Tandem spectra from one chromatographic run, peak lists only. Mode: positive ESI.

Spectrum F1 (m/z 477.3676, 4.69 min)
| m/z | rel. int. |
|---|---|
| 474.338 | 13 |
| 473.308 | 12 |
| 469.337 | 9 |
| 433.220 | 12 |
| 402.261 | 13 |
| 388.855 | 15 |
| 374.823 | 12 |
| 360.188 | 10 |
| 348.979 | 11 |
| 334.185 | 15 |
| 332.877 | 10 |
| 325.201 | 17 |
| 324.219 | 11 |
| 304.141 | 15 |
| 293.098 | 14 |
| 281.027 | 11 |
| 280.196 | 15 |
| 278.131 | 15 |
| 277.985 | 9 |
| 254.188 | 13 |
| 251.181 | 20 |
| 250.180 | 100 |
| 250.142 | 11 |
| 249.148 | 9 |
| 247.139 | 11 |
| 238.035 | 14 |
| 236.068 | 11 |
| 212.911 | 10 |
| 198.119 | 10 |
| 183.092 | 13 |
| 179.077 | 18 |
| 171.036 | 15 |
| 151.003 | 14 |
| 133.939 | 13 |
| 133.068 | 13 |
| 106.888 | 11 |

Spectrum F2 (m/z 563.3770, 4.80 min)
| m/z | rel. int. |
|---|---|
| 563.377 | 100 |
| 561.423 | 19 |
| 561.363 | 81 |
| 561.286 | 8 |
| 555.323 | 6 |
| 553.533 | 4 |
| 538.041 | 22 |
| 522.154 | 19 |
| 499.133 | 20 |
| 483.175 | 20 |
| 478.183 | 19 |
| 473.053 | 20 |
| 458.858 | 8 |
| 457.925 | 11 |
| 446.174 | 13 |
| 443.484 | 23 |
| 431.168 | 26 |
| 378.253 | 27 |
| 370.880 | 24 |
| 342.871 | 24 |
| 325.711 | 31 |
| 317.946 | 23 |
| 286.306 | 22 |
| 281.200 | 15 |
| 271.257 | 8 |
| 215.048 | 33 |
| 213.100 | 23 |
| 202.930 | 20 |
| 159.061 | 8 |
| 153.096 | 29 |
| 152.017 | 20 |
| 138.052 | 26 |
| 130.998 | 27 |

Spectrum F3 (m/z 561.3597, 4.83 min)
| m/z | rel. int. |
|---|---|
| 561.367 | 100 |
| 473.109 | 72 |
| 448.806 | 57 |
| 425.020 | 55 |
| 399.771 | 45 |
| 379.861 | 53 |
| 369.712 | 23 |
| 362.254 | 53 |
| 361.156 | 37 |
| 360.200 | 47 |
| 319.011 | 63 |
| 316.992 | 58 |
| 313.198 | 37 |
| 309.090 | 35 |
| 309.066 | 70 |
| 288.929 | 55 |
| 281.297 | 70 |
| 255.844 | 82 |
| 225.122 | 40 |
| 219.165 | 62 |
| 211.074 | 67 |
| 172.034 | 88 |
| 171.132 | 57 |
| 155.075 | 50 |

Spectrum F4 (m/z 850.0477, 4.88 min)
| m/z | rel. int. |
|---|---|
| 809.005 | 17 |
| 807.995 | 100 |
| 807.802 | 12 |
| 803.723 | 15 |
| 788.035 | 10 |
| 770.120 | 11 |
| 729.979 | 13 |
| 726.316 | 12 |
| 695.998 | 16 |
| 678.807 | 10 |
| 676.947 | 10 |
| 675.980 | 15 |
| 635.978 | 10 |
| 625.158 | 12 |
| 594.997 | 10 |
| 581.975 | 10 |
| 568.870 | 19 |
| 567.158 | 12 |
| 564.984 | 12 |
| 563.989 | 14 |
| 559.152 | 11 |
| 557.915 | 11 |
| 547.569 | 17 |
| 531.790 | 12 |
| 460.826 | 12 |
| 443.203 | 11 |
| 442.022 | 10 |
| 435.016 | 12 |
| 328.969 | 12 |
| 319.929 | 11 |
| 256.866 | 14 |
| 236.964 | 13 |
| 213.972 | 17 |
| 196.191 | 11 |
| 129.984 | 12 |
| 124.982 | 15 |

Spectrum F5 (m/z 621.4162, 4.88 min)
| m/z | rel. int. |
|---|---|
| 621.416 | 100 |
| 619.424 | 12 |
| 618.919 | 12 |
| 615.946 | 8 |
| 615.477 | 14 |
| 610.033 | 12 |
| 603.532 | 7 |
| 603.049 | 13 |
| 588.765 | 13 |
| 576.299 | 10 |
| 568.851 | 11 |
| 567.840 | 11 |
| 554.484 | 12 |
| 547.001 | 7 |
| 546.006 | 17 |
| 535.072 | 11 |
| 490.971 | 12 |
| 487.379 | 11 |
| 460.031 | 13 |
| 443.152 | 23 |
| 433.995 | 12 |
| 416.990 | 9 |
| 410.091 | 15 |
| 408.054 | 13 |
| 394.056 | 15 |
| 378.005 | 17 |
| 365.085 | 9 |
| 328.036 | 13 |
| 294.948 | 18 |
| 293.033 | 23 |
| 261.938 | 13 |
| 219.908 | 18 |
| 201.111 | 10 |
| 193.048 | 13 |
| 179.101 | 16 |
| 101.074 | 18 |

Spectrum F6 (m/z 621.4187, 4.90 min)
| m/z | rel. int. |
|---|---|
| 621.414 | 100 |
| 616.628 | 4 |
| 593.124 | 5 |
| 581.178 | 4 |
| 557.844 | 5 |
| 538.964 | 5 |
| 536.195 | 7 |
| 523.742 | 5 |
| 488.320 | 4 |
| 419.107 | 6 |
| 417.994 | 4 |
| 400.841 | 4 |
| 397.223 | 6 |
| 395.484 | 5 |
| 391.804 | 7 |
| 385.256 | 5 |
| 381.103 | 5 |
| 374.873 | 4 |
| 372.231 | 6 |
| 361.856 | 5 |
| 360.898 | 5 |
| 349.808 | 6 |
| 335.784 | 6 |
| 334.043 | 6 |
| 295.122 | 5 |
| 276.984 | 5 |
| 274.004 | 4 |
| 252.901 | 5 |
| 227.061 | 5 |
| 226.848 | 6 |
| 206.968 | 7 |
| 186.023 | 5 |
| 160.967 | 4 |
| 158.976 | 5 |
| 147.115 | 6 |
| 130.998 | 4 |

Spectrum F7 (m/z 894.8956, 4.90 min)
| m/z | rel. int. |
|---|---|
| 894.892 | 36 |
| 892.898 | 18 |
| 891.912 | 12 |
| 891.282 | 13 |
| 806.077 | 10 |
| 550.890 | 10 |
| 501.927 | 17 |
| 500.921 | 30 |
| 499.913 | 24 |
| 498.920 | 59 |
| 497.930 | 21 |
| 496.921 | 100 |
| 494.931 | 50 |
| 482.935 | 12 |
| 481.924 | 13 |
| 480.908 | 39 |
| 479.897 | 17 |
| 478.910 | 57 |
| 476.906 | 41 |
| 475.982 | 10 |
| 435.169 | 11 |
| 415.749 | 10 |
| 382.990 | 10 |
| 381.019 | 12 |
| 379.016 | 25 |
| 330.937 | 9 |
| 239.012 | 10 |
| 203.039 | 25 |
| 193.977 | 10 |
| 193.032 | 9 |
| 191.042 | 10 |
| 171.980 | 10 |
| 168.071 | 11 |
| 161.985 | 10 |
| 117.055 | 9 |
| 48.905 | 9 |

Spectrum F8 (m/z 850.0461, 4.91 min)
| m/z | rel. int. |
|---|---|
| 813.786 | 18 |
| 809.035 | 26 |
| 808.003 | 100 |
| 807.858 | 17 |
| 770.053 | 14 |
| 767.862 | 26 |
| 752.809 | 19 |
| 749.650 | 19 |
| 693.965 | 26 |
| 676.981 | 29 |
| 675.987 | 35 |
| 642.353 | 16 |
| 616.010 | 19 |
| 557.793 | 16 |
| 543.964 | 30 |
| 534.855 | 15 |
| 497.103 | 16 |
| 474.157 | 14 |
| 452.939 | 28 |
| 439.986 | 15 |
| 438.973 | 14 |
| 437.989 | 21 |
| 436.973 | 18 |
| 431.929 | 14 |
| 421.029 | 14 |
| 417.004 | 19 |
| 381.768 | 16 |
| 365.016 | 21 |
| 347.976 | 17 |
| 334.917 | 17 |
| 330.980 | 15 |
| 329.244 | 16 |
| 308.363 | 16 |
| 244.916 | 24 |
| 209.924 | 14 |
| 162.034 | 16 |

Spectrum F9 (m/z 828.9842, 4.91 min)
| m/z | rel. int. |
|---|---|
| 418.986 | 25 |
| 417.994 | 10 |
| 416.990 | 100 |
| 415.996 | 24 |
| 414.994 | 97 |
| 229.014 | 5 |
| 227.014 | 5 |
| 162.974 | 4 |
| 161.973 | 5 |
| 160.974 | 27 |
| 159.981 | 8 |
| 158.977 | 87 |
| 158.935 | 3 |

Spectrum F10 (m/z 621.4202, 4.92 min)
| m/z | rel. int. |
|---|---|
| 621.416 | 100 |
| 619.820 | 2 |
| 619.121 | 3 |
| 609.301 | 2 |
| 605.543 | 2 |
| 572.059 | 2 |
| 564.350 | 2 |
| 517.453 | 2 |
| 487.309 | 3 |
| 482.029 | 3 |
| 465.215 | 2 |
| 454.477 | 2 |
| 447.508 | 2 |
| 440.863 | 2 |
| 418.737 | 2 |
| 399.332 | 2 |
| 393.294 | 2 |
| 371.254 | 3 |
| 350.657 | 3 |
| 339.360 | 2 |
| 338.939 | 2 |
| 334.156 | 2 |
| 328.104 | 3 |
| 315.823 | 2 |
| 313.201 | 2 |
| 286.330 | 2 |
| 261.152 | 3 |
| 250.186 | 4 |
| 215.121 | 2 |
| 182.032 | 2 |
| 167.937 | 2 |
| 160.987 | 3 |
| 158.976 | 2 |
| 157.062 | 2 |
| 139.071 | 2 |
| 124.005 | 3 |

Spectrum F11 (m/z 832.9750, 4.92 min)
| m/z | rel. int. |
|---|---|
| 420.984 | 8 |
| 419.988 | 12 |
| 418.987 | 41 |
| 417.990 | 29 |
| 416.990 | 100 |
| 415.996 | 19 |
| 414.993 | 60 |
| 229.011 | 4 |
| 227.014 | 8 |
| 162.968 | 6 |
| 161.977 | 7 |
| 160.973 | 46 |
| 159.978 | 6 |
| 158.977 | 66 |

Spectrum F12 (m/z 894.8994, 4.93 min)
| m/z | rel. int. |
|---|---|
| 894.887 | 67 |
| 892.901 | 82 |
| 739.835 | 16 |
| 500.922 | 39 |
| 499.925 | 17 |
| 498.920 | 100 |
| 497.922 | 32 |
| 496.922 | 91 |
| 495.927 | 29 |
| 494.928 | 100 |
| 485.816 | 17 |
| 481.913 | 19 |
| 480.910 | 45 |
| 479.902 | 25 |
| 478.911 | 74 |
| 477.917 | 35 |
| 476.907 | 31 |
| 459.519 | 19 |
| 383.007 | 26 |
| 382.018 | 22 |
| 381.014 | 30 |
| 379.016 | 18 |
| 377.011 | 16 |
| 357.955 | 17 |
| 322.833 | 17 |
| 302.970 | 18 |
| 282.966 | 17 |
| 205.047 | 23 |
| 203.038 | 20 |
| 191.038 | 18 |
| 190.037 | 16 |
| 175.133 | 21 |
| 171.983 | 19 |
| 168.069 | 27 |
| 154.090 | 16 |
| 127.019 | 16 |

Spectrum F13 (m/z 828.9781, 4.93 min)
| m/z | rel. int. |
|---|---|
| 459.058 | 3 |
| 419.994 | 4 |
| 418.982 | 16 |
| 417.994 | 18 |
| 417.243 | 4 |
| 416.989 | 83 |
| 415.995 | 19 |
| 414.994 | 100 |
| 414.285 | 3 |
| 309.951 | 3 |
| 308.226 | 3 |
| 287.010 | 3 |
| 229.009 | 5 |
| 228.024 | 5 |
| 227.016 | 6 |
| 226.959 | 5 |
| 168.801 | 4 |
| 161.976 | 4 |
| 160.974 | 28 |
| 160.848 | 4 |
| 159.981 | 8 |
| 158.976 | 74 |
| 145.874 | 4 |
| 131.849 | 4 |
| 131.048 | 4 |
| 129.991 | 3 |
| 107.001 | 4 |
| 88.084 | 3 |
| 47.028 | 5 |
| 46.073 | 3 |

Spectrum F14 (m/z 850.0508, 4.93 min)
| m/z | rel. int. |
|---|---|
| 830.942 | 22 |
| 813.723 | 22 |
| 810.006 | 31 |
| 809.010 | 64 |
| 808.127 | 28 |
| 807.993 | 100 |
| 695.995 | 20 |
| 694.033 | 19 |
| 677.972 | 19 |
| 675.985 | 42 |
| 655.960 | 24 |
| 642.368 | 22 |
| 584.946 | 24 |
| 578.475 | 20 |
| 517.661 | 19 |
| 500.717 | 18 |
| 464.855 | 25 |
| 461.014 | 23 |
| 449.966 | 19 |
| 433.933 | 23 |
| 429.929 | 18 |
| 427.271 | 23 |
| 411.939 | 21 |
| 376.138 | 20 |
| 375.074 | 22 |
| 348.956 | 20 |
| 320.666 | 21 |
| 319.929 | 33 |
| 299.918 | 18 |
| 267.012 | 20 |
| 240.967 | 25 |
| 236.961 | 29 |
| 235.053 | 19 |
| 175.988 | 24 |
| 151.990 | 20 |
| 98.983 | 27 |

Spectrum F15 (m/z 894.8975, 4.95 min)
| m/z | rel. int. |
|---|---|
| 892.899 | 50 |
| 709.168 | 16 |
| 502.915 | 18 |
| 500.912 | 27 |
| 498.918 | 100 |
| 497.928 | 30 |
| 496.923 | 69 |
| 494.975 | 17 |
| 494.932 | 62 |
| 482.902 | 21 |
| 481.909 | 28 |
| 480.909 | 64 |
| 479.914 | 26 |
| 478.911 | 99 |
| 477.910 | 26 |
| 476.915 | 24 |
| 436.761 | 20 |
| 428.255 | 14 |
| 419.755 | 17 |
| 384.026 | 16 |
| 381.008 | 17 |
| 380.015 | 17 |
| 379.021 | 19 |
| 329.028 | 15 |
| 302.973 | 14 |
| 283.994 | 14 |
| 225.187 | 15 |
| 207.049 | 21 |
| 205.058 | 20 |
| 205.022 | 15 |
| 203.039 | 33 |
| 179.819 | 17 |
| 168.073 | 22 |
| 161.986 | 15 |
| 158.971 | 18 |
| 142.842 | 16 |

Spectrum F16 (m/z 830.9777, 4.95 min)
| m/z | rel. int. |
|---|---|
| 751.979 | 10 |
| 673.130 | 10 |
| 665.027 | 9 |
| 524.772 | 11 |
| 519.247 | 13 |
| 512.827 | 9 |
| 505.194 | 14 |
| 504.845 | 9 |
| 478.274 | 12 |
| 462.814 | 9 |
| 441.311 | 9 |
| 419.988 | 22 |
| 418.990 | 46 |
| 417.982 | 19 |
| 416.986 | 100 |
| 415.995 | 21 |
| 414.989 | 40 |
| 409.942 | 9 |
| 358.731 | 15 |
| 338.873 | 8 |
| 329.392 | 11 |
| 329.064 | 13 |
| 309.254 | 14 |
| 279.704 | 16 |
| 236.175 | 9 |
| 229.020 | 10 |
| 227.016 | 10 |
| 193.161 | 13 |
| 162.982 | 16 |
| 160.972 | 45 |
| 159.981 | 10 |
| 158.975 | 49 |
| 150.014 | 13 |
| 129.989 | 9 |
| 125.967 | 14 |
| 115.932 | 10 |

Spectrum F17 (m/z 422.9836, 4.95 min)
| m/z | rel. int. |
|---|---|
| 420.983 | 8 |
| 388.925 | 7 |
| 379.078 | 5 |
| 362.382 | 6 |
| 327.110 | 6 |
| 261.107 | 5 |
| 236.153 | 5 |
| 230.997 | 6 |
| 223.069 | 6 |
| 218.959 | 5 |
| 218.062 | 6 |
| 210.816 | 6 |
| 196.914 | 6 |
| 190.043 | 6 |
| 169.009 | 7 |
| 167.017 | 7 |
| 165.004 | 5 |
| 163.976 | 17 |
| 162.971 | 82 |
| 162.120 | 6 |
| 161.980 | 15 |
| 161.003 | 9 |
| 160.973 | 100 |
| 159.989 | 6 |
| 158.978 | 8 |
| 152.853 | 8 |
| 149.841 | 9 |
| 146.985 | 6 |
| 136.955 | 6 |
| 124.997 | 11 |
| 122.091 | 5 |
| 108.986 | 10 |
| 98.985 | 7 |
| 74.998 | 6 |
| 67.914 | 7 |
| 66.913 | 6 |

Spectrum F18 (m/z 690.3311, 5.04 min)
| m/z | rel. int. |
|---|---|
| 662.289 | 23 |
| 660.943 | 25 |
| 619.508 | 27 |
| 451.910 | 22 |
| 439.949 | 23 |
| 432.061 | 27 |
| 377.061 | 27 |
| 372.246 | 31 |
| 369.196 | 25 |
| 368.179 | 21 |
| 350.177 | 21 |
| 341.921 | 22 |
| 325.155 | 29 |
| 324.151 | 21 |
| 305.138 | 23 |
| 298.335 | 24 |
| 296.142 | 29 |
| 295.107 | 29 |
| 288.114 | 33 |
| 282.968 | 25 |
| 278.127 | 25 |
| 278.092 | 31 |
| 277.140 | 25 |
| 277.100 | 100 |
| 252.120 | 53 |
| 251.115 | 29 |
| 250.112 | 34 |
| 249.105 | 55 |
| 246.042 | 29 |
| 235.102 | 21 |
| 234.108 | 32 |
| 234.075 | 27 |
| 231.007 | 29 |
| 181.040 | 32 |
| 158.993 | 28 |
| 146.057 | 25 |

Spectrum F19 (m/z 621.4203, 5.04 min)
| m/z | rel. int. |
|---|---|
| 621.417 | 100 |
| 619.396 | 49 |
| 617.300 | 9 |
| 603.410 | 14 |
| 589.741 | 16 |
| 582.989 | 15 |
| 563.381 | 6 |
| 550.872 | 8 |
| 549.177 | 13 |
| 531.235 | 14 |
| 531.133 | 21 |
| 523.797 | 10 |
| 520.572 | 18 |
| 505.516 | 8 |
| 450.173 | 13 |
| 433.929 | 26 |
| 430.292 | 11 |
| 402.086 | 18 |
| 381.884 | 11 |
| 366.756 | 16 |
| 359.256 | 19 |
| 349.176 | 11 |
| 313.219 | 15 |
| 307.057 | 15 |
| 248.976 | 8 |
| 235.124 | 13 |
| 230.076 | 15 |
| 176.969 | 11 |
| 165.084 | 22 |
| 160.980 | 22 |
| 133.985 | 22 |
| 129.986 | 15 |

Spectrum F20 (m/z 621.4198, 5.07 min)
| m/z | rel. int. |
|---|---|
| 621.422 | 100 |
| 619.399 | 65 |
| 592.513 | 17 |
| 578.906 | 12 |
| 552.878 | 18 |
| 547.220 | 17 |
| 543.010 | 19 |
| 528.810 | 20 |
| 524.795 | 16 |
| 486.879 | 18 |
| 472.088 | 17 |
| 464.096 | 13 |
| 457.121 | 21 |
| 437.198 | 28 |
| 429.991 | 24 |
| 420.845 | 13 |
| 408.939 | 18 |
| 402.098 | 14 |
| 395.053 | 16 |
| 367.107 | 24 |
| 345.866 | 13 |
| 342.241 | 28 |
| 338.826 | 18 |
| 334.953 | 23 |
| 321.044 | 14 |
| 319.228 | 21 |
| 314.192 | 23 |
| 314.160 | 19 |
| 282.955 | 21 |
| 273.879 | 20 |
| 245.094 | 23 |
| 204.934 | 24 |
| 175.988 | 32 |
| 129.989 | 19 |
| 128.067 | 16 |
| 120.943 | 16 |

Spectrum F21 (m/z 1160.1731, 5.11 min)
| m/z | rel. int. |
|---|---|
| 951.697 | 10 |
| 944.996 | 26 |
| 944.056 | 15 |
| 943.989 | 11 |
| 897.025 | 10 |
| 884.628 | 10 |
| 882.835 | 13 |
| 876.213 | 13 |
| 850.854 | 11 |
| 783.148 | 16 |
| 781.951 | 10 |
| 772.834 | 10 |
| 772.646 | 10 |
| 722.266 | 13 |
| 688.967 | 12 |
| 663.822 | 12 |
| 620.762 | 11 |
| 613.824 | 11 |
| 608.279 | 13 |
| 535.845 | 10 |
| 533.080 | 11 |
| 466.208 | 10 |
| 396.962 | 10 |
| 365.206 | 13 |
| 251.132 | 12 |
| 241.060 | 14 |
| 240.169 | 12 |
| 239.164 | 100 |
| 237.182 | 12 |
| 235.179 | 10 |
| 189.051 | 17 |
| 182.159 | 15 |
| 133.049 | 17 |
| 127.035 | 10 |
| 107.966 | 13 |
| 91.005 | 19 |

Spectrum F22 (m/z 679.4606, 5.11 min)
| m/z | rel. int. |
|---|---|
| 679.461 | 100 |
| 677.952 | 7 |
| 677.351 | 15 |
| 676.217 | 3 |
| 669.922 | 15 |
| 669.237 | 9 |
| 628.487 | 13 |
| 619.498 | 4 |
| 585.317 | 18 |
| 568.400 | 10 |
| 527.041 | 19 |
| 517.118 | 7 |
| 506.864 | 12 |
| 493.020 | 12 |
| 485.233 | 14 |
| 480.327 | 14 |
| 470.886 | 6 |
| 463.976 | 9 |
| 440.003 | 14 |
| 432.905 | 15 |
| 426.268 | 14 |
| 415.063 | 17 |
| 411.143 | 13 |
| 407.873 | 9 |
| 386.953 | 10 |
| 381.084 | 13 |
| 375.078 | 14 |
| 335.001 | 13 |
| 334.131 | 12 |
| 245.150 | 17 |
| 240.174 | 15 |
| 220.112 | 18 |
| 210.874 | 16 |
| 185.107 | 15 |
| 185.042 | 11 |
| 135.006 | 13 |

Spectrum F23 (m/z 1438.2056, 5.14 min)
| m/z | rel. int. |
|---|---|
| 1414.636 | 16 |
| 986.910 | 16 |
| 980.935 | 12 |
| 949.200 | 12 |
| 948.127 | 14 |
| 946.008 | 17 |
| 943.994 | 100 |
| 943.622 | 11 |
| 879.084 | 16 |
| 816.110 | 17 |
| 813.315 | 12 |
| 806.812 | 14 |
| 766.021 | 16 |
| 733.850 | 11 |
| 682.676 | 14 |
| 536.237 | 20 |
| 535.260 | 14 |
| 535.199 | 27 |
| 534.160 | 14 |
| 521.549 | 13 |
| 519.179 | 15 |
| 519.079 | 12 |
| 518.206 | 15 |
| 517.201 | 66 |
| 497.187 | 13 |
| 468.152 | 18 |
| 465.933 | 13 |
| 465.877 | 13 |
| 447.226 | 18 |
| 430.850 | 11 |
| 428.860 | 13 |
| 424.216 | 12 |
| 397.223 | 13 |
| 329.208 | 11 |
| 139.901 | 13 |
| 121.922 | 11 |

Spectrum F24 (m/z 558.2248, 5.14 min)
| m/z | rel. int. |
|---|---|
| 537.256 | 8 |
| 536.225 | 26 |
| 535.215 | 19 |
| 519.860 | 8 |
| 519.226 | 9 |
| 519.191 | 12 |
| 518.203 | 35 |
| 517.395 | 9 |
| 517.203 | 100 |
| 498.222 | 9 |
| 498.189 | 9 |
| 497.199 | 22 |
| 482.169 | 8 |
| 477.186 | 9 |
| 463.230 | 8 |
| 463.157 | 8 |
| 437.135 | 10 |
| 381.869 | 9 |
| 379.795 | 12 |
| 349.202 | 11 |
| 341.255 | 8 |
| 283.106 | 8 |
| 281.143 | 8 |
| 278.128 | 9 |
| 277.113 | 9 |
| 271.133 | 8 |
| 265.084 | 8 |
| 251.135 | 8 |
| 224.116 | 8 |
| 169.071 | 8 |
| 143.080 | 13 |
| 135.040 | 8 |
| 135.001 | 9 |
| 126.055 | 12 |
| 125.058 | 8 |
| 111.986 | 13 |

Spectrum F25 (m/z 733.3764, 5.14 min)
| m/z | rel. int. |
|---|---|
| 640.947 | 21 |
| 601.212 | 22 |
| 536.195 | 25 |
| 535.233 | 17 |
| 517.217 | 14 |
| 491.743 | 22 |
| 485.159 | 18 |
| 450.177 | 15 |
| 429.116 | 21 |
| 419.002 | 22 |
| 411.103 | 18 |
| 397.930 | 18 |
| 397.168 | 25 |
| 395.464 | 26 |
| 370.838 | 18 |
| 350.848 | 20 |
| 305.013 | 29 |
| 293.159 | 17 |
| 278.214 | 25 |
| 249.117 | 16 |
| 241.172 | 34 |
| 241.125 | 21 |
| 241.078 | 35 |
| 240.174 | 16 |
| 239.163 | 100 |
| 239.093 | 17 |
| 238.109 | 14 |
| 237.108 | 49 |
| 236.193 | 22 |
| 236.159 | 21 |
| 235.215 | 29 |
| 219.124 | 20 |
| 187.075 | 27 |
| 182.057 | 16 |
| 169.087 | 22 |
| 130.948 | 19 |

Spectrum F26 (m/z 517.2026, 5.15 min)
| m/z | rel. int. |
|---|---|
| 498.190 | 42 |
| 497.219 | 100 |
| 495.949 | 67 |
| 488.276 | 42 |
| 477.191 | 77 |
| 373.199 | 72 |
| 326.099 | 88 |
| 315.145 | 74 |
| 255.013 | 72 |
| 203.100 | 91 |
| 153.128 | 86 |

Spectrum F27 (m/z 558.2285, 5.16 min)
| m/z | rel. int. |
|---|---|
| 536.273 | 6 |
| 536.215 | 24 |
| 535.207 | 22 |
| 534.942 | 6 |
| 520.749 | 5 |
| 519.213 | 10 |
| 518.204 | 40 |
| 517.276 | 6 |
| 517.202 | 100 |
| 497.193 | 18 |
| 415.387 | 6 |
| 413.673 | 5 |
| 401.200 | 5 |
| 365.663 | 6 |
| 358.072 | 5 |
| 345.881 | 8 |
| 340.138 | 6 |
| 336.087 | 5 |
| 336.014 | 6 |
| 321.073 | 6 |
| 306.119 | 6 |
| 282.149 | 7 |
| 279.131 | 6 |
| 275.033 | 5 |
| 256.111 | 6 |
| 249.127 | 5 |
| 235.110 | 7 |
| 223.113 | 6 |
| 214.129 | 6 |
| 210.100 | 5 |
| 204.091 | 5 |
| 188.081 | 6 |
| 167.983 | 7 |
| 132.011 | 6 |
| 96.990 | 6 |
| 92.994 | 6 |

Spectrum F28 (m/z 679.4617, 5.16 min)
| m/z | rel. int. |
|---|---|
| 679.455 | 100 |
| 675.751 | 3 |
| 672.469 | 4 |
| 635.080 | 3 |
| 599.256 | 4 |
| 571.840 | 4 |
| 520.209 | 3 |
| 513.147 | 3 |
| 511.185 | 3 |
| 494.780 | 4 |
| 465.284 | 3 |
| 446.073 | 3 |
| 434.119 | 3 |
| 417.166 | 4 |
| 412.795 | 3 |
| 405.050 | 3 |
| 393.099 | 3 |
| 389.074 | 3 |
| 369.092 | 3 |
| 365.031 | 3 |
| 331.211 | 3 |
| 331.067 | 4 |
| 320.144 | 4 |
| 292.914 | 4 |
| 213.126 | 3 |
| 200.116 | 3 |
| 199.118 | 4 |
| 197.104 | 3 |
| 187.154 | 5 |
| 185.113 | 3 |
| 185.079 | 3 |
| 183.097 | 3 |
| 183.062 | 3 |
| 182.992 | 3 |
| 182.100 | 4 |
| 158.953 | 3 |

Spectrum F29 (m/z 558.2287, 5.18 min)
| m/z | rel. int. |
|---|---|
| 536.278 | 6 |
| 536.216 | 14 |
| 535.297 | 6 |
| 535.215 | 17 |
| 519.202 | 9 |
| 518.194 | 35 |
| 517.960 | 7 |
| 517.196 | 100 |
| 517.070 | 6 |
| 516.910 | 6 |
| 515.011 | 6 |
| 514.492 | 6 |
| 513.471 | 5 |
| 498.191 | 12 |
| 497.194 | 7 |
| 441.470 | 5 |
| 397.176 | 6 |
| 389.070 | 7 |
| 375.089 | 5 |
| 339.295 | 6 |
| 337.139 | 6 |
| 329.086 | 6 |
| 302.166 | 5 |
| 299.150 | 5 |
| 296.080 | 6 |
| 294.121 | 6 |
| 281.948 | 7 |
| 278.048 | 5 |
| 259.774 | 6 |
| 219.947 | 7 |
| 186.066 | 6 |
| 171.132 | 6 |
| 162.925 | 8 |
| 137.067 | 6 |
| 108.997 | 6 |
| 98.970 | 7 |

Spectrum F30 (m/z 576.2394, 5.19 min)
| m/z | rel. int. |
|---|---|
| 535.197 | 61 |
| 517.201 | 100 |
| 517.122 | 45 |
| 483.083 | 45 |
| 435.124 | 57 |
| 396.165 | 51 |
| 376.100 | 45 |
| 371.129 | 45 |
| 363.281 | 45 |
| 357.109 | 48 |
| 357.063 | 45 |
| 334.051 | 49 |
| 325.169 | 61 |
| 320.086 | 57 |
| 319.121 | 52 |
| 308.205 | 64 |
| 308.045 | 46 |
| 304.770 | 43 |
| 281.147 | 62 |
| 275.132 | 48 |
| 262.124 | 49 |
| 253.119 | 78 |
| 247.101 | 48 |
| 247.073 | 45 |
| 239.776 | 51 |
| 235.108 | 69 |
| 234.105 | 48 |
| 219.086 | 48 |
| 215.100 | 52 |
| 209.224 | 47 |
| 197.101 | 53 |
| 173.014 | 44 |
| 165.027 | 52 |
| 161.068 | 57 |
| 159.084 | 46 |
| 95.082 | 61 |

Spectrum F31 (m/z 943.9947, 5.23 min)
| m/z | rel. int. |
|---|---|
| 943.992 | 33 |
| 864.440 | 48 |
| 836.857 | 39 |
| 830.989 | 33 |
| 756.855 | 27 |
| 748.044 | 24 |
| 747.663 | 25 |
| 729.151 | 28 |
| 718.015 | 26 |
| 707.817 | 42 |
| 678.828 | 26 |
| 657.116 | 29 |
| 619.072 | 45 |
| 605.740 | 34 |
| 535.159 | 27 |
| 513.111 | 24 |
| 473.693 | 48 |
| 470.912 | 40 |
| 460.822 | 38 |
| 460.160 | 28 |
| 459.170 | 27 |
| 438.964 | 36 |
| 437.285 | 28 |
| 437.192 | 100 |
| 395.033 | 34 |
| 383.130 | 31 |
| 344.860 | 35 |
| 342.923 | 22 |
| 332.859 | 30 |
| 312.983 | 39 |
| 308.999 | 30 |
| 296.231 | 54 |
| 276.925 | 39 |
| 257.898 | 25 |
| 214.036 | 30 |
| 184.950 | 32 |

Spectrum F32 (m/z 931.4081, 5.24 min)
| m/z | rel. int. |
|---|---|
| 832.935 | 16 |
| 729.903 | 11 |
| 712.352 | 13 |
| 700.824 | 13 |
| 655.868 | 10 |
| 634.143 | 11 |
| 626.463 | 19 |
| 570.172 | 15 |
| 560.881 | 15 |
| 522.140 | 14 |
| 516.167 | 17 |
| 497.294 | 11 |
| 494.170 | 16 |
| 479.307 | 10 |
| 471.107 | 15 |
| 463.337 | 20 |
| 453.307 | 16 |
| 441.277 | 14 |
| 439.191 | 16 |
| 438.198 | 25 |
| 437.846 | 10 |
| 437.189 | 100 |
| 422.926 | 12 |
| 418.953 | 12 |
| 415.424 | 18 |
| 386.003 | 19 |
| 383.933 | 11 |
| 376.892 | 16 |
| 374.935 | 11 |
| 368.256 | 18 |
| 365.903 | 11 |
| 294.050 | 14 |
| 290.067 | 10 |
| 286.192 | 15 |
| 284.142 | 16 |
| 210.993 | 12 |

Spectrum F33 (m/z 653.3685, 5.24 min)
| m/z | rel. int. |
|---|---|
| 585.144 | 8 |
| 487.094 | 8 |
| 461.018 | 6 |
| 445.094 | 6 |
| 442.796 | 5 |
| 440.187 | 11 |
| 439.185 | 9 |
| 439.014 | 5 |
| 438.197 | 39 |
| 437.897 | 6 |
| 437.193 | 100 |
| 431.263 | 9 |
| 427.243 | 11 |
| 397.259 | 10 |
| 385.241 | 10 |
| 375.795 | 5 |
| 360.978 | 7 |
| 340.208 | 8 |
| 339.412 | 14 |
| 329.169 | 8 |
| 312.831 | 7 |
| 308.936 | 7 |
| 271.011 | 9 |
| 267.963 | 11 |
| 257.744 | 13 |
| 256.959 | 6 |
| 253.316 | 8 |
| 247.155 | 8 |
| 241.122 | 9 |
| 240.921 | 10 |
| 238.047 | 8 |
| 234.755 | 10 |
| 218.997 | 5 |
| 210.941 | 7 |
| 148.907 | 7 |
| 59.959 | 6 |

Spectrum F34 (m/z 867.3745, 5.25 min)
| m/z | rel. int. |
|---|---|
| 800.757 | 10 |
| 716.634 | 11 |
| 697.834 | 12 |
| 685.852 | 18 |
| 674.236 | 11 |
| 605.852 | 13 |
| 595.118 | 12 |
| 569.107 | 9 |
| 560.819 | 12 |
| 550.279 | 10 |
| 549.737 | 13 |
| 497.844 | 17 |
| 487.982 | 13 |
| 476.756 | 14 |
| 456.163 | 27 |
| 455.175 | 12 |
| 454.367 | 9 |
| 454.176 | 31 |
| 453.498 | 18 |
| 453.163 | 100 |
| 451.157 | 11 |
| 447.925 | 10 |
| 440.308 | 10 |
| 438.172 | 12 |
| 437.184 | 11 |
| 422.860 | 8 |
| 411.987 | 12 |
| 397.136 | 9 |
| 379.163 | 10 |
| 342.937 | 16 |
| 331.911 | 12 |
| 328.923 | 11 |
| 302.872 | 15 |
| 297.074 | 15 |
| 288.922 | 10 |
| 239.727 | 12 |

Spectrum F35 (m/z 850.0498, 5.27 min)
| m/z | rel. int. |
|---|---|
| 809.001 | 15 |
| 807.998 | 100 |
| 807.084 | 20 |
| 775.271 | 14 |
| 693.981 | 14 |
| 678.388 | 12 |
| 675.974 | 25 |
| 662.823 | 13 |
| 655.972 | 13 |
| 645.824 | 14 |
| 610.289 | 13 |
| 605.549 | 12 |
| 584.826 | 13 |
| 583.979 | 13 |
| 546.025 | 15 |
| 544.719 | 13 |
| 543.957 | 11 |
| 536.081 | 18 |
| 523.961 | 14 |
| 514.289 | 12 |
| 478.871 | 11 |
| 471.958 | 11 |
| 439.199 | 11 |
| 437.252 | 10 |
| 437.188 | 39 |
| 339.940 | 14 |
| 322.183 | 17 |
| 317.932 | 10 |
| 314.103 | 16 |
| 311.211 | 13 |
| 299.932 | 12 |
| 281.858 | 11 |
| 275.833 | 13 |
| 182.984 | 11 |
| 158.019 | 15 |
| 134.020 | 15 |

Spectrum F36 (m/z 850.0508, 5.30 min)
| m/z | rel. int. |
|---|---|
| 810.996 | 15 |
| 809.007 | 37 |
| 808.096 | 20 |
| 808.005 | 100 |
| 807.870 | 17 |
| 742.920 | 15 |
| 676.002 | 22 |
| 620.158 | 22 |
| 568.994 | 15 |
| 566.950 | 16 |
| 550.755 | 16 |
| 519.007 | 14 |
| 515.219 | 20 |
| 504.751 | 16 |
| 473.135 | 18 |
| 471.973 | 18 |
| 465.250 | 20 |
| 438.202 | 25 |
| 437.202 | 35 |
| 417.187 | 16 |
| 410.067 | 22 |
| 402.920 | 17 |
| 380.918 | 15 |
| 359.011 | 17 |
| 357.252 | 17 |
| 354.211 | 14 |
| 347.085 | 15 |
| 329.964 | 15 |
| 317.020 | 17 |
| 288.915 | 29 |
| 263.011 | 15 |
| 245.933 | 15 |
| 236.958 | 20 |
| 212.009 | 20 |
| 210.121 | 18 |
| 135.006 | 15 |

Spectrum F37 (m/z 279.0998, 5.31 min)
| m/z | rel. int. |
|---|---|
| 259.130 | 40 |
| 253.085 | 42 |
| 252.041 | 15 |
| 242.106 | 59 |
| 241.123 | 60 |
| 241.097 | 60 |
| 240.103 | 58 |
| 239.079 | 38 |
| 236.114 | 34 |
| 233.114 | 41 |
| 232.173 | 56 |
| 228.070 | 58 |
| 215.077 | 42 |
| 212.012 | 47 |
| 199.034 | 38 |
| 196.962 | 33 |
| 194.914 | 45 |
| 186.830 | 34 |
| 185.082 | 33 |
| 184.912 | 63 |
| 184.118 | 51 |
| 167.079 | 58 |
| 165.071 | 100 |
| 164.053 | 41 |
| 163.960 | 48 |
| 163.021 | 49 |
| 149.114 | 41 |
| 149.072 | 42 |
| 149.024 | 54 |
| 148.085 | 59 |
| 140.066 | 31 |
| 134.006 | 47 |
| 121.029 | 15 |
| 110.973 | 45 |

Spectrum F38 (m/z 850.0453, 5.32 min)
| m/z | rel. int. |
|---|---|
| 808.997 | 60 |
| 807.993 | 100 |
| 806.067 | 20 |
| 798.518 | 28 |
| 797.832 | 22 |
| 676.995 | 20 |
| 675.996 | 20 |
| 675.954 | 29 |
| 675.947 | 39 |
| 670.109 | 24 |
| 660.258 | 35 |
| 635.974 | 25 |
| 630.740 | 22 |
| 563.971 | 22 |
| 561.984 | 25 |
| 554.728 | 22 |
| 553.121 | 21 |
| 550.807 | 33 |
| 549.196 | 29 |
| 548.898 | 23 |
| 546.923 | 20 |
| 543.976 | 23 |
| 539.875 | 26 |
| 482.008 | 25 |
| 437.207 | 25 |
| 406.837 | 22 |
| 405.225 | 21 |
| 392.920 | 22 |
| 392.013 | 21 |
| 347.991 | 25 |
| 319.926 | 34 |
| 283.961 | 22 |
| 278.215 | 22 |
| 277.074 | 24 |
| 274.971 | 23 |
| 175.983 | 23 |

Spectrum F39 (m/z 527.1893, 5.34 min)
| m/z | rel. int. |
|---|---|
| 451.813 | 9 |
| 443.161 | 10 |
| 441.148 | 9 |
| 377.069 | 9 |
| 371.126 | 11 |
| 369.896 | 10 |
| 321.865 | 9 |
| 280.081 | 18 |
| 279.077 | 32 |
| 278.082 | 25 |
| 277.076 | 86 |
| 272.163 | 10 |
| 243.110 | 13 |
| 242.107 | 41 |
| 241.101 | 52 |
| 240.097 | 12 |
| 238.926 | 10 |
| 226.075 | 12 |
| 211.114 | 13 |
| 205.228 | 13 |
| 200.032 | 9 |
| 199.030 | 32 |
| 166.076 | 12 |
| 165.071 | 100 |
| 165.038 | 10 |
| 164.889 | 16 |
| 157.044 | 17 |
| 155.857 | 12 |
| 155.011 | 10 |
| 146.004 | 10 |
| 143.161 | 11 |
| 139.960 | 11 |
| 126.097 | 12 |
| 125.016 | 13 |
| 121.103 | 14 |
| 114.139 | 10 |

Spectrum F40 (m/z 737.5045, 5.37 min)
| m/z | rel. int. |
|---|---|
| 737.503 | 100 |
| 735.474 | 7 |
| 727.861 | 10 |
| 702.511 | 8 |
| 695.444 | 9 |
| 660.135 | 12 |
| 657.009 | 7 |
| 649.237 | 7 |
| 646.142 | 7 |
| 638.526 | 9 |
| 604.946 | 12 |
| 593.517 | 10 |
| 565.145 | 9 |
| 543.395 | 9 |
| 543.302 | 11 |
| 541.184 | 9 |
| 536.145 | 8 |
| 535.753 | 13 |
| 513.734 | 13 |
| 509.861 | 14 |
| 495.746 | 12 |
| 490.861 | 7 |
| 413.261 | 8 |
| 376.876 | 10 |
| 373.880 | 8 |
| 366.996 | 8 |
| 362.045 | 10 |
| 361.205 | 9 |
| 341.858 | 10 |
| 340.932 | 12 |
| 321.173 | 7 |
| 303.122 | 8 |
| 290.063 | 12 |
| 264.919 | 12 |
| 259.918 | 9 |
| 120.083 | 15 |

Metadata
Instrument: maXis
Preparation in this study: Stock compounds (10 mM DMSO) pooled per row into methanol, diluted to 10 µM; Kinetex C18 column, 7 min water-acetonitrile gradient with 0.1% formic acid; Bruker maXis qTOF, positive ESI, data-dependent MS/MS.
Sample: run type: standard; extract: methanol; dose: 10 µM
Dataset: NIH Pharmacologically Active Library
